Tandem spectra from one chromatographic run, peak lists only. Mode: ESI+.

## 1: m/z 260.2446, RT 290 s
strong (>30%): 214.1087
medium (5-30%): 152.0715 154.0872 160.0978 180.0666 182.0822 184.0979 186.0772 196.0979 200.0929 210.0773 212.0930 215.1120 224.0930 242.1037

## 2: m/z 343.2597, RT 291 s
strong (>30%): 260.1144
medium (5-30%): 210.0773 224.0931 261.1178
weak (<5%): 186.0772 242.1037

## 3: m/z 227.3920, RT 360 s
strong (>30%): 209.1661
medium (5-30%): 210.1694
weak (<5%): 176.9695

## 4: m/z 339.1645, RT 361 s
strong (>30%): 209.1660 227.1768
medium (5-30%): 176.9695 210.1693 228.1801 319.1304 320.1147 321.1100 321.1463 322.0939 322.1304 323.1258 337.1413 337.1779 339.1630 339.1684

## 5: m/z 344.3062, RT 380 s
strong (>30%): 177.1132 327.2033
medium (5-30%): 221.1396 239.1504 283.1769 328.2066 337.1414
weak (<5%): 178.1165 315.1359

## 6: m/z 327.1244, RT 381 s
strong (>30%): 164.0783 176.9695 177.1131 221.1396 265.1299 283.1769 307.1305 308.1148 310.1305 325.1412 325.1777
medium (5-30%): 247.0979 309.0993 309.1460

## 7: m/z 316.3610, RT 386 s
strong (>30%): 158.1070 176.9695 184.1707

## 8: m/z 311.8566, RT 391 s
strong (>30%): 310.1667
medium (5-30%): 165.0920 191.1078 250.1452 252.1245 266.1402 293.1512 310.1302 310.2031
weak (<5%): 176.9696 227.1768 292.1196 294.0989 294.1355

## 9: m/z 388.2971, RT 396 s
strong (>30%): 177.1132 371.2297
medium (5-30%): 221.1396 243.1718 283.1768 310.1667 327.2030 351.1096 353.1727 369.1679 372.1313 372.2330 381.2411 383.1361 383.1471
weak (<5%): 161.0930 176.9694 178.1166 265.1661 385.1517 386.1836 386.1979

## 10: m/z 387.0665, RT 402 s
strong (>30%): 280.1058 325.1778 335.1144 351.1460 367.1884 385.1996
medium (5-30%): 162.0771 176.9695 247.1668 325.1300 349.1302 351.1094 354.1203 367.1048 367.1520 368.1360 369.1201 381.1205

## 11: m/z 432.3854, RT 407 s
strong (>30%): 415.2561
medium (5-30%): 177.1132 221.1396 327.2033 416.2595
weak (<5%): 309.1926

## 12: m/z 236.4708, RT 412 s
strong (>30%): 218.1552
medium (5-30%): 176.9695 177.1033 180.1030 219.1586 234.1502

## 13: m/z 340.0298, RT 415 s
strong (>30%): 322.2507
medium (5-30%): 209.1661 323.2541

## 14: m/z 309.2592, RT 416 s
strong (>30%): 150.0783 176.9694 209.1661 247.0979 291.1357 292.1196 307.1307 307.1669

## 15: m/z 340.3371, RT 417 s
strong (>30%): 322.2508
medium (5-30%): 209.1661 323.2542
weak (<5%): 161.1256 338.1982

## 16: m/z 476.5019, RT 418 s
strong (>30%): 459.2826
medium (5-30%): 153.0949 177.1132 221.1396 265.1662 342.1928 371.2298 460.2859
weak (<5%): 415.2563

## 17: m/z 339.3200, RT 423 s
strong (>30%): 203.1079 324.1699 337.1776
medium (5-30%): 235.1343 262.1090 275.0931 277.1087 280.1561 292.1199 303.1246 305.1147 320.1147 320.1513 321.1351 321.1465 322.1303 322.1670 323.1142 323.1258 325.1732 337.1413 337.2221

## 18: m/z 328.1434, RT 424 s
strong (>30%): 161.0818 177.1131 203.1079 311.1718 326.1617 326.1981
medium (5-30%): 308.1145 309.1351 310.1302 328.1406

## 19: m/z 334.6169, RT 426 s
strong (>30%): 305.1149 319.1306 332.1876

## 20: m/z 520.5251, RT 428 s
strong (>30%): 503.3090
medium (5-30%): 177.1132 221.1397 367.1522 369.1202 388.1625 396.1678 411.1310 411.1672 423.1673 426.1786 441.1418 483.1520 504.3124 518.2163
weak (<5%): 334.2035 354.1940 383.1356 429.1418 502.1848 503.1684 505.1830

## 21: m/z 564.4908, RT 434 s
strong (>30%): 547.3355 548.3389
medium (5-30%): 177.1132 188.1219 383.1358 395.1361 413.1469 429.1415 455.1574 549.3408
weak (<5%): 326.1617 340.1773 386.1470 427.1262

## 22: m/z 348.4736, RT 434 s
strong (>30%): 176.9695 217.0541 317.1151 331.1196 331.1305 333.1352 346.1671 346.2032
medium (5-30%): 174.1097 319.1306 333.1466 346.2393

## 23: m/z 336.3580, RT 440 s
strong (>30%): 334.2031
medium (5-30%): 168.1097 176.9695 291.1358 305.1152 307.1304 318.1356 319.1195 319.1306 320.1148 320.1506 321.0987 334.1302 334.1668 334.2393

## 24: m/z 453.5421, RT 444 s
strong (>30%): 151.1162 322.2509 435.3355
medium (5-30%): 227.1753 436.3389
weak (<5%): 323.2542

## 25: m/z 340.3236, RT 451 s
strong (>30%): 203.1078 280.1559 322.1303 322.1668 324.1573 338.2344
medium (5-30%): 175.1128 176.9695 226.1451 230.1188 248.1295 261.1135 262.1453 277.1086 279.1353 281.1594 290.1405 305.1038 307.1195 307.1306 308.1509 321.1351 321.1463 323.1146 325.1298 338.1253 338.1615 338.1982

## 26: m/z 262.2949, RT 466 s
strong (>30%): 217.0984 220.0730 234.1251
medium (5-30%): 173.1084 202.0623 216.1144 218.1018 221.0763 235.1284 244.1095
weak (<5%): 199.0878

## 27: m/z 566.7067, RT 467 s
strong (>30%): 217.0984 234.1251 262.1201 263.1236
medium (5-30%): 176.9695 188.8114 199.0878 202.0623 216.1145 220.0729 221.0763 264.1271 533.1683

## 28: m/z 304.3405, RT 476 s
strong (>30%): 182.1187
medium (5-30%): 183.1220
weak (<5%): 152.0783

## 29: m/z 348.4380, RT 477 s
strong (>30%): 182.1187 304.1561
medium (5-30%): 182.1171 182.1202 305.1596
weak (<5%): 152.0781 183.1220

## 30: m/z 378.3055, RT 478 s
strong (>30%): 304.1562
medium (5-30%): 361.1304 363.1096 363.1460 376.2141 376.2503
weak (<5%): 152.0781 345.1354 347.1255 348.2189

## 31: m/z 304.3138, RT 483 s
strong (>30%): 302.2132
medium (5-30%): 182.1186

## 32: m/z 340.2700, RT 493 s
strong (>30%): 203.1079 294.1718
medium (5-30%): 155.1076 170.0890 175.1128 202.1238 207.1392 230.1189 233.1186 234.1503 235.1343 251.1869 262.1453 276.1247 277.1086 280.1561 295.1751 308.1511 321.1351 323.1145 338.2345
weak (<5%): 204.1113 248.1296 261.1138 307.1195 322.1305 324.1462 338.1616

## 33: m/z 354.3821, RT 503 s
strong (>30%): 294.1718
medium (5-30%): 155.1076 175.1128 177.0969 203.1079 207.1392 230.1190 235.1343 262.1454 290.1404 295.1751 322.1668
weak (<5%): 202.1238 234.1503 263.1487

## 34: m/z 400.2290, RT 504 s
strong (>30%): 354.1933
medium (5-30%): 177.0966 235.1342 262.1454
weak (<5%): 367.1408

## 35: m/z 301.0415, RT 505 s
strong (>30%): 176.9695 177.0967 230.1190 235.1343 262.1454

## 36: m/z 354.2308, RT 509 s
strong (>30%): 200.1446
medium (5-30%): 203.1078 261.1136 262.1453 275.0932 275.1295 279.1245 289.1086 289.1452 291.1244 293.1036 293.1400 294.1717 307.1194 309.1350 317.1402 319.1195 319.1557 321.0987 321.1351 322.1303 322.1667 335.1143 335.1511 336.1460 337.1300 337.1663 339.1458

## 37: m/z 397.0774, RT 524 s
strong (>30%): 297.2554 363.1459 379.1410 381.1566
medium (5-30%): 298.2588 317.1402 333.1352 335.1145 335.1509 337.1302 345.1354 347.1145 349.1303 351.1460 359.1510 361.1302 361.1668 363.1096 365.1252 365.1617 367.1408 377.1254 377.1616 379.1774 380.1727 381.1203 385.1519 395.1724

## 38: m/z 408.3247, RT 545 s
strong (>30%): 329.1403 345.1353 345.1719 347.1510 357.1356 361.1303 361.1666 363.1461 365.1617 371.1512 373.1665 375.1459 389.1251 389.1618 391.1411 391.1773 393.1203 393.1567 399.1673
medium (5-30%): 315.1248 343.1196 343.1562 363.1823 373.1301 375.1824 377.1250 392.1725 393.1931

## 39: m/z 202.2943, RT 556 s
strong (>30%): 152.1079 170.1186
medium (5-30%): 153.0919 171.1219

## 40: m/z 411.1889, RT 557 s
strong (>30%): 152.1079 202.1450 331.1560 345.1354 347.1509 349.1302 351.1462 359.1509 361.1302 363.1096 363.1458 365.1254 365.1615 375.1461 375.1824 377.1251 377.1616 379.1411 391.1410 391.1773 393.1567 393.1931 395.1361 395.1723 397.1515 409.1519
medium (5-30%): 349.1668 367.1411

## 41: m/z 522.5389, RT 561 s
strong (>30%): 174.1161 351.1460 365.1620 381.1565 391.1773 397.1519 407.1727 409.1521 416.1942 425.1468 437.1835 439.1989 441.1779 475.1624 475.1986 487.1617 487.1996 489.1779 489.2149 503.1943 503.2310 505.1733 505.2104 507.1526 507.1891 507.2250 509.2045 520.2205

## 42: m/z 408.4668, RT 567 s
strong (>30%): 331.1559 332.9536 333.1354 345.1352 345.1718 347.1510 361.1302 361.1667 363.1460 365.1617 371.1512 373.1668 375.1461 375.1821 389.1618 391.1411 391.1774 393.1566 393.1931 395.1724 397.1519
medium (5-30%): 204.1165 313.1451 315.1244 329.1403 373.1308 378.1568 379.1412

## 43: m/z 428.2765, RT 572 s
strong (>30%): 169.0869 214.1298 347.1510 349.1301 349.1665 363.1460 365.1617 377.1252 377.1617 379.1409 381.1200 381.1569 391.1410 391.1776 393.1566 393.1933 395.1359 395.1723 397.1518 409.1516 409.1880 411.1311 411.1673 411.2036 413.1466 413.1829 425.1472 426.1785

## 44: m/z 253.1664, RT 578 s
strong (>30%): 161.0719 165.1223 221.0934
medium (5-30%): 189.0669 193.0983 222.0968 235.1344

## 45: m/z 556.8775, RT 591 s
strong (>30%): 313.2755
medium (5-30%): 176.9695 186.1285 237.2229 311.2599 314.2790 329.2705 331.2862 363.1461 484.3282 491.1938 505.1733 507.1884 519.1884 519.2259 521.1688 521.2048 523.1840 523.2205 537.2355 539.1796 539.2155 539.2916 541.1936

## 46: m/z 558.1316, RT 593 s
strong (>30%): 313.2756
medium (5-30%): 176.9694 183.1027 186.1285 314.2789 331.2863 365.1617 377.1620 386.1832 405.1567 424.1991 425.1834 435.2038 437.1835 443.1939 447.3246 449.1838 493.2105 507.1885 521.2043 523.1837 523.2202 525.2000 539.1794 539.2160 539.2917 541.2308 556.3664

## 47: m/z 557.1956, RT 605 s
strong (>30%): 313.2755
medium (5-30%): 186.1285 255.2333 311.2599 314.2788 329.2706 331.2862 332.2894 521.2041 523.1844 523.2205 525.1992 539.2162 539.2913 541.1949
weak (<5%): 176.9694 237.2227 505.1743 507.1887 509.2036 521.2401 537.2756 537.3116 541.2306

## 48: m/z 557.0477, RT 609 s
strong (>30%): 313.2756
medium (5-30%): 257.1400 311.2598 314.2789 329.2706 331.2862 332.2896 395.1721 437.1835 521.2048 523.1842 523.2200 539.2911
weak (<5%): 181.1234 237.2226 239.2385 397.1521 405.1933 507.1889 509.1687 521.2411 539.2157 539.2517 541.2309

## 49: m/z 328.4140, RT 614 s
strong (>30%): 158.1185 176.1292 311.2235
medium (5-30%): 159.1219 164.1253 310.2395 312.2269
weak (<5%): 313.2756

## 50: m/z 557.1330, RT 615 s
strong (>30%): 313.2755
medium (5-30%): 311.2234 314.2789 329.2535 331.2862 332.2896 539.2914
weak (<5%): 158.1185 312.2267 329.2705 507.1894 523.2207 539.2151

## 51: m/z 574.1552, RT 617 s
strong (>30%): 313.2756 331.2862
medium (5-30%): 314.2788 329.2534 332.2895 523.1845 537.2000 539.2161 539.2914 540.2947 555.2103
weak (<5%): 176.9695 329.2703 539.1791 555.2469 559.2214

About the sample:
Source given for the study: environmental samples
Method: laboratory 23
Extract: PPL solid-phase extraction
Material: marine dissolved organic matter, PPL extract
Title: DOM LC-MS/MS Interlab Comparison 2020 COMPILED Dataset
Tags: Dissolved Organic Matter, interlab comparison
